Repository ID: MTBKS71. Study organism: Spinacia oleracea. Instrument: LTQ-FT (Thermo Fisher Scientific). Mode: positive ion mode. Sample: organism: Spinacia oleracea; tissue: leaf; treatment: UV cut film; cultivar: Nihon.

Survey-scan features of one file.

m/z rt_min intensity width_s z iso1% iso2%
505.177 7.08 4.6e4 17 1 28 -
685.241 7.11 2.5e5 18 1 24 7
343.124 7.11 1.6e5 17 1 14 -
667.231 7.11 8.7e4 11 1 27 -
847.294 7.11 7.5e4 11 1 32 -
1189.412 7.11 6.0e4 9 1 55 12
885.250 7.11 3.3e4 13 1 30 -
235.181 7.14 3.8e4 7 1 19 -
287.124 7.17 2.4e5 7 1 12 -
629.241 7.17 1.7e5 7 1 30 -
677.181 7.17 1.2e5 5 - - -
543.133 7.20 1.1e5 13 1 21 -
335.064 7.20 7.2e4 7 - - -
839.235 7.20 4.0e4 9 - - -
522.204 7.23 6.2e4 14 - - -
255.098 7.26 6.1e4 7 - - -
348.071 7.29 3.9e5 5 - - -
664.118 7.29 1.9e5 5 1 22 -
325.044 7.29 7.6e4 5 - - -
332.562 7.29 5.3e4 5 - - -
667.161 7.29 4.6e4 7 - - -
690.188 7.29 4.2e4 5 - - -
691.063 7.29 3.4e4 17 - - -
460.203 7.43 1.5e5 13 1 15 -
360.150 7.68 6.4e4 30 1 14 -
235.181 7.68 5.3e4 33 1 16 -
235.181 7.97 4.9e4 34 1 15 -
235.181 8.12 4.8e4 19 - - -
235.181 8.61 4.9e4 29 - - -
308.091 8.64 1.7e5 7 1 9 4
235.181 8.79 5.4e4 20 - - -
235.181 8.94 4.4e4 16 - - -
235.181 9.15 4.7e4 12 - - -
235.181 9.48 5.1e4 11 - - -
235.181 9.88 4.9e4 26 - - -
235.181 10.03 4.9e4 26 1 17 -
810.416 10.18 1.6e5 221 2 86 -
348.071 10.55 2.3e5 7 1 11 -
235.181 10.58 4.9e4 38 1 17 -
308.091 10.69 2.2e5 10 1 10 4
307.084 10.75 1.5e5 24 2 22 -
613.160 10.75 5.2e4 22 1 19 9
811.419 10.78 6.2e4 226 - - -
235.181 11.05 4.9e4 34 1 19 -
235.181 11.27 3.9e4 17 - - -
664.118 11.61 8.8e4 7 - - -
332.562 11.61 5.2e4 7 - - -
428.576 11.61 4.3e4 6 - - -
390.103 11.67 3.6e4 13 1 17 -
235.181 11.70 4.9e4 22 - - -
278.573 11.79 8.0e4 9 - - -
235.181 11.90 6.0e4 15 - - -
332.134 11.93 6.9e4 5 - - -
348.071 11.93 3.6e4 6 - - -
308.082 11.96 1.5e5 6 2 20 -
153.542 11.96 7.9e4 6 - - -
403.097 11.96 4.4e4 8 2 34 -
371.605 11.96 3.9e4 6 - - -
614.300 11.96 3.4e4 9 - - -
307.083 11.98 2.2e6 6 1 2 -
613.160 11.98 8.3e5 6 1 20 7
307.585 11.98 3.2e5 6 - - -
153.542 11.98 8.9e4 6 - - -
102.362 11.98 3.5e4 6 - - -
330.060 12.09 8.7e4 8 1 11 -
235.181 12.21 5.2e4 31 - - -
245.077 12.41 6.3e4 9 - - -
398.202 12.50 6.3e4 7 - - -
346.055 12.50 5.7e4 7 - - -
348.071 12.59 5.4e4 7 - - -
182.081 12.71 7.2e4 5 1 10 -
182.081 12.71 5.8e4 9 1 12 -
235.181 12.74 6.0e4 34 - - -
268.104 12.88 8.4e5 7 1 11 -
691.074 12.88 3.5e4 18 - - -
614.291 12.88 3.3e4 14 - - -
235.181 13.06 5.8e4 18 - - -
284.099 13.22 1.3e5 7 1 12 -
235.181 13.27 6.2e4 20 - - -
323.070 13.37 5.1e4 8 - - -
655.171 13.56 5.5e4 8 1 20 -
627.259 13.81 3.8e4 15 - - -
731.467 13.84 6.2e4 17 - - -
731.300 13.84 5.5e4 17 3 102 -
627.116 13.84 4.5e4 15 - - -
626.972 13.84 4.4e4 15 - - -
235.181 13.90 6.6e4 24 - - -
430.192 13.90 3.4e4 7 - - -
235.181 14.62 7.9e4 43 - - -
582.276 14.81 3.8e4 7 - - -
402.197 14.81 3.3e4 7 1 21 -
235.181 14.90 7.5e4 33 - - -
235.181 15.05 7.7e4 11 1 19 -
359.155 15.08 3.8e4 9 - - -
207.113 15.11 4.6e4 9 1 16 -
166.086 15.14 5.0e4 7 1 12 -
166.086 15.16 7.4e4 7 1 8 -
651.253 15.25 4.2e4 7 1 20 -
384.115 15.37 5.4e4 7 1 12 -
235.181 15.43 8.1e4 9 1 17 -
729.210 15.74 3.8e4 8 1 33 -
281.160 16.24 5.0e4 7 - - -
394.165 16.46 4.4e4 9 1 21 -
645.251 16.55 5.5e4 8 - - -
235.181 16.71 7.2e4 13 - - -
465.202 16.83 1.1e5 7 1 19 -
235.181 16.86 1.0e5 65 - - -
346.161 16.91 6.8e4 12 3 56 -
255.090 16.94 3.4e4 10 2 21 -
517.229 17.00 5.4e4 9 1 29 -
235.181 17.03 9.3e4 7 1 21 -
255.091 17.21 3.5e4 9 2 18 -
965.280 17.33 6.2e4 7 1 46 -
235.181 17.39 1.0e5 8 - - -
298.463 17.39 8.8e4 8 3 37 -
461.206 17.39 4.5e4 8 2 46 -
307.806 17.42 2.7e5 8 3 41 -
205.097 17.55 1.2e5 7 1 11 -
205.097 17.55 8.8e4 12 1 15 -
811.419 17.61 8.7e4 414 1 11 -
633.517 17.67 3.0e5 8 1 6 -
633.717 17.67 2.5e5 10 1 2 -
633.917 17.67 1.9e5 8 - - -
633.316 17.67 1.9e5 8 1 17 -
634.118 17.67 9.7e4 8 - - -
791.645 17.67 5.1e4 8 2 54 -
235.181 17.85 1.0e5 16 1 18 -
774.243 17.91 3.6e4 9 - - -
235.181 17.94 1.0e5 31 1 19 -
791.545 18.00 4.0e4 7 2 53 -
791.295 18.03 3.6e4 9 2 79 -
657.167 18.06 6.5e4 9 1 32 -
833.237 18.28 8.1e4 7 1 40 -
235.181 18.46 1.0e5 15 - - -
963.697 18.46 3.2e4 9 - - -
331.485 18.58 4.1e5 7 3 43 -
614.260 18.58 3.3e4 13 - - -
691.043 18.58 3.3e4 9 - - -
340.829 18.60 1.4e6 6 3 48 -
510.740 18.60 2.5e5 6 2 43 -
496.725 18.60 1.0e5 7 - - -
170.414 18.60 5.6e4 6 - - -
341.830 18.60 3.6e4 6 - - -
408.180 18.62 3.6e5 7 1 15 5
607.203 18.65 4.8e4 6 1 29 -
965.281 18.65 4.5e4 6 1 32 -
951.263 18.65 3.8e4 8 1 35 -
235.181 18.76 1.1e5 9 1 19 -
349.585 18.76 5.8e4 7 - - -
614.281 18.76 4.5e4 27 - - -
691.064 18.76 4.5e4 20 - - -
552.852 18.76 3.9e4 25 - - -
789.785 18.76 3.6e4 16 - - -
524.374 18.76 3.5e4 7 3 74 -
349.474 18.76 3.4e4 9 - - -
425.274 18.76 3.3e4 7 - - -
1048.389 18.79 1.8e6 9 3 175 -
524.525 18.79 1.4e5 9 - - -
524.358 18.79 1.3e5 9 3 65 -
1157.091 18.79 8.1e4 7 3 175 -
349.696 18.79 5.8e4 7 - - -
1259.069 18.79 4.9e4 9 - - -
524.191 18.79 4.9e4 9 - - -
691.087 18.79 4.8e4 5 - - -
614.301 18.79 4.5e4 5 - - -
349.807 18.79 4.4e4 7 - - -
552.876 18.79 4.0e4 7 - - -
789.811 18.79 4.0e4 9 - - -
524.539 18.79 3.3e4 5 3 47 -
607.204 18.82 4.1e4 7 - - -
614.272 18.82 3.3e4 25 - - -
408.180 18.88 3.0e5 7 1 15 5
819.221 18.96 3.2e4 7 1 42 -
1118.727 18.99 3.3e4 26 1 63 31
1029.380 19.02 5.4e4 7 3 138 -
235.181 19.05 1.2e5 39 - - -
380.033 19.20 5.0e4 412 - - -
1043.057 19.29 1.2e6 7 3 166 -
521.860 19.29 8.1e4 7 - - -
521.693 19.29 7.9e4 7 3 60 -
347.918 19.29 4.6e4 7 - - -
521.525 19.29 3.5e4 7 - - -
691.025 19.29 3.3e4 10 - - -
565.251 19.31 5.0e4 7 1 25 -
965.281 19.31 4.8e4 7 - - -
1231.807 19.31 3.7e4 7 - - -
594.697 19.31 3.3e4 7 - - -
1081.398 19.37 4.4e4 8 3 157 -
321.155 19.37 3.3e4 8 - - -
1127.312 19.41 3.9e5 8 1 54 17
563.234 19.41 4.5e4 8 1 35 -
1001.373 19.65 2.8e5 7 3 160 -
469.192 19.68 9.8e4 7 1 22 -
235.181 19.71 1.3e5 26 - - -
1019.380 19.71 1.3e5 7 3 177 -
963.363 19.78 9.0e4 7 3 178 -
982.368 19.81 8.7e5 7 3 156 -
1245.105 19.81 1.6e5 7 3 177 -
1473.052 19.81 1.2e5 7 2 118 -
491.348 19.81 5.2e4 7 3 50 -
